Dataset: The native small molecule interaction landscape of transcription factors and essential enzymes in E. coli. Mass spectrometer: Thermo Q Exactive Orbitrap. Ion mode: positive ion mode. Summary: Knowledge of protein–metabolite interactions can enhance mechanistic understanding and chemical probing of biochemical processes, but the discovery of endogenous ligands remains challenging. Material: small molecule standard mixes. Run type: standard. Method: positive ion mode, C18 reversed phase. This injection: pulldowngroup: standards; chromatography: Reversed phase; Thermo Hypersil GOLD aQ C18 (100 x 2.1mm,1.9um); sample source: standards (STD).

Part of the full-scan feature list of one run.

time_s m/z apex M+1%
151 365.186 2.0e5 23
151 296.165 3.1e4 -
151 197.956 3.1e4 -
151 236.016 1.8e4 -
151 240.927 1.6e4 -
152 295.181 3.7e5 23
152 295.921 2.6e4 -
152 212.944 1.7e4 -
153 169.046 6.1e4 -
153 215.902 1.8e4 -
153 223.981 1.7e4 -
153 285.881 1.7e4 -
154 240.909 6.4e4 -
154 375.030 3.1e4 -
154 213.886 2.7e4 -
154 309.937 2.4e4 -
154 188.925 2.3e4 -
154 296.929 1.9e4 -
154 209.891 1.8e4 -
154 365.837 1.6e4 -
154 257.964 1.4e4 -
155 432.281 6.1e4 -
155 156.047 3.8e4 -
155 219.991 2.3e4 -
155 176.969 1.7e4 -
155 214.894 1.3e4 -
156 183.062 1.9e5 -
156 460.240 3.8e4 -
156 225.886 2.5e4 -
156 415.254 2.4e4 -
156 188.019 1.8e4 -
156 334.808 1.7e4 -
156 278.839 1.6e4 -
156 309.945 1.4e4 -
158 254.925 3.2e4 -
158 305.245 2.2e4 -
158 175.989 1.8e4 -
158 392.862 1.7e4 -
158 287.021 1.5e4 -
158 266.878 1.3e4 -
